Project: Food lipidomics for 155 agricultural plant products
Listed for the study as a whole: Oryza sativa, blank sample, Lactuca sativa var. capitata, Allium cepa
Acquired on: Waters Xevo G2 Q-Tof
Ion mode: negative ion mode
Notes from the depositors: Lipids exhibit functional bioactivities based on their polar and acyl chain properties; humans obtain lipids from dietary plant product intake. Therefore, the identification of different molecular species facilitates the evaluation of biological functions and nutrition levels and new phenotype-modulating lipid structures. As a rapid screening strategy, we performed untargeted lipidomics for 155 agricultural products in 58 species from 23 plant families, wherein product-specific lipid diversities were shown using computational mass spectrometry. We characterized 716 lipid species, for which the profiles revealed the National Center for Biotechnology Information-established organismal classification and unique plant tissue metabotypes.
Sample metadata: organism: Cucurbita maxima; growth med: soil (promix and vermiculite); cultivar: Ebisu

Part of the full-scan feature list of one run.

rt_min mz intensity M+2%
4.69 195.812 8.7e2 -
4.71 951.513 6.0e4 44
4.71 990.532 1.9e3 -
4.71 989.540 1.7e3 -
4.71 966.528 1.3e3 -
4.71 180.838 1.1e3 -
4.72 968.504 3.7e3 46
4.72 941.485 2.1e3 80
4.72 991.531 2.1e3 33
4.72 1065.490 1.1e3 -
4.72 1001.541 8.8e2 -
4.73 1003.475 1.7e3 -
4.77 829.592 8.6e2 -
4.77 768.555 5.4e3 12
4.77 899.655 9.7e2 -
4.79 860.647 1.2e4 16
4.79 850.619 7.4e3 51
4.79 814.640 6.5e3 17
4.79 877.636 4.2e3 18
4.79 827.588 1.7e3 -
4.79 899.670 1.2e3 -
4.79 975.624 1.1e3 -
4.79 1584.199 8.8e2 -
4.81 912.609 2.3e3 -
4.82 508.473 3.4e3 -
4.82 853.607 1.2e3 -
4.83 856.607 3.4e3 -
4.85 913.611 1.2e3 -
4.85 800.539 8.7e2 -
4.87 857.607 1.8e3 -
4.88 841.581 2.1e3 -
4.88 744.553 8.6e2 -
4.88 439.416 2.8e3 -
4.89 450.350 3.6e3 -
4.90 840.576 3.2e3 -
4.91 935.518 7.1e3 43
4.92 669.448 1.1e3 -
4.92 997.527 1.1e3 58
4.93 802.558 8.8e2 -
4.94 834.611 2.3e3 -
4.94 835.625 9.6e2 -
4.94 439.417 9.4e2 -
4.94 842.633 4.2e3 -
4.94 844.649 2.0e3 -
4.95 832.601 3.3e3 -
4.95 974.700 1.4e3 -
4.96 832.607 3.2e3 -
4.96 843.640 1.9e3 -
4.96 845.570 8.6e2 -
4.97 997.519 1.7e3 -
4.97 768.564 1.4e3 -
4.97 833.616 1.8e3 -
4.98 461.401 1.2e3 -
4.98 828.576 1.2e3 -
4.99 974.713 1.1e3 -
4.99 853.606 1.0e3 -
4.99 844.636 1.0e3 -
4.99 767.561 2.4e3 -
4.99 969.514 2.2e3 -
4.99 531.442 1.3e3 -
4.99 854.595 8.9e2 -
5.00 783.577 9.4e2 -
5.02 782.572 1.6e3 -
5.02 864.635 3.5e3 -
5.02 828.654 2.1e3 -
5.02 1043.685 1.7e3 26
5.03 874.662 4.2e3 21
5.03 842.588 8.4e2 -
5.03 770.570 3.2e3 -
5.03 865.635 2.6e3 30
5.03 891.650 1.7e3 -
5.03 804.556 8.6e2 -
5.04 953.526 3.7e3 48
5.04 832.619 1.3e3 -
5.07 771.572 1.6e3 -
5.07 669.452 1.1e3 -
5.07 970.527 2.5e3 -
5.09 109.040 1.0e3 -
5.09 969.522 2.9e3 -
5.09 840.574 2.8e3 -
5.10 534.458 9.4e2 -
5.10 842.591 1.1e3 -
5.11 533.460 1.8e3 -
5.13 609.557 2.9e3 10
5.13 884.535 1.2e3 -
5.13 109.042 1.0e3 -
5.13 854.594 8.9e2 -
5.13 883.538 1.3e3 -
5.14 715.591 1.2e3 -
5.15 395.386 2.4e3 -
5.15 698.595 1.6e3 -
5.15 197.808 1.3e3 -
5.15 972.708 1.1e3 -
5.15 652.588 9.8e2 -
5.17 987.568 1.3e3 -
5.17 195.810 1.0e3 -
5.18 1287.924 4.2e3 71
5.18 195.813 1.1e3 -
5.21 951.548 1.7e4 50
5.21 938.693 8.9e3 -
5.21 937.777 5.7e3 -
5.21 989.495 3.7e3 -
5.21 927.509 2.9e3 53
5.21 1081.402 1.7e3 -
5.21 1079.400 9.5e2 -
5.22 937.534 6.4e5 41
5.22 939.909 1.2e3 -
5.22 940.722 9.2e2 -
5.24 954.536 5.1e3 28
5.27 888.679 1.1e4 -
5.27 796.586 5.2e3 -
5.27 987.556 1.5e3 -
5.29 842.674 4.4e3 15
5.29 976.556 2.3e3 -
5.29 977.557 2.3e3 -
5.29 975.564 2.1e3 -
5.29 988.564 1.7e3 -
5.29 1051.515 1.3e3 -
5.29 1020.549 1.1e3 -
5.29 906.662 1.1e3 -
5.29 1024.529 8.5e2 -
5.31 1003.547 9.2e2 -
5.33 878.652 3.3e3 -
5.33 940.643 1.4e3 -
5.34 879.640 4.9e3 21
5.35 997.556 3.7e3 42
5.37 840.579 1.1e3 -
5.38 109.041 9.2e2 -
5.38 880.633 1.8e3 -
5.38 924.648 9.3e2 -
5.39 700.605 1.3e3 -
5.39 872.681 3.5e3 -
5.39 869.610 2.2e3 -
5.39 673.579 1.1e3 -
5.39 467.450 1.0e3 -
5.39 825.664 1.2e3 -
5.39 890.689 9.2e2 -
5.39 669.451 9.1e2 -
5.40 682.599 6.7e3 12
5.40 699.590 3.2e3 -
5.40 180.839 1.5e3 -
5.41 860.640 4.3e3 72
5.41 887.656 2.5e3 -
5.41 702.581 1.7e3 51
5.41 666.603 1.4e3 -
5.41 974.729 9.3e2 -
5.42 870.666 7.9e3 -
5.42 824.664 2.4e3 -
5.42 672.568 2.0e3 -
5.42 712.609 1.9e3 -
5.42 922.632 1.8e3 -
5.42 729.603 1.5e3 -
5.45 765.614 1.8e3 -
5.45 868.610 2.7e3 -
5.45 862.635 1.9e3 -
5.46 795.590 1.6e3 -
5.47 559.474 7.3e3 -
5.47 1001.693 2.6e3 -
5.48 1071.721 1.7e3 -
5.48 856.689 1.3e3 -
5.48 1072.709 1.1e3 -
5.48 996.568 1.0e3 -
5.49 810.602 4.7e3 -
5.49 902.691 2.3e3 23
5.49 892.663 2.0e3 63
5.49 995.563 9.6e2 -
5.49 919.681 9.6e2 -
5.50 879.633 4.8e3 22
5.52 798.600 4.9e3 -
5.52 954.523 3.3e3 47
5.52 799.601 3.2e3 -
5.52 880.636 2.7e3 -
5.52 176.843 1.7e3 -
5.52 197.810 9.0e2 -
5.53 937.533 7.6e4 43
5.53 927.504 2.6e3 52
5.53 975.555 2.3e3 -
5.53 1051.506 1.1e3 -
5.53 1003.540 8.9e2 -
5.54 976.551 2.5e3 54
5.54 951.546 2.0e3 39
5.54 180.842 1.5e3 -
5.54 531.446 1.4e3 -
5.54 987.550 1.3e3 -
5.56 531.438 2.2e3 -
5.56 989.511 1.3e3 -
5.60 684.613 3.0e3 -
5.62 561.490 9.9e3 -
5.62 872.632 2.1e3 -
5.62 871.618 1.6e3 -
5.64 881.649 1.5e4 -
5.64 841.608 8.6e2 -
5.65 726.625 2.1e4 13
5.65 680.619 1.3e4 -
5.65 716.596 1.0e4 39
5.65 743.616 7.1e3 14
5.65 1025.725 4.1e3 27
5.65 696.617 3.6e3 -
5.65 778.589 2.4e3 -
5.65 765.643 2.0e3 -
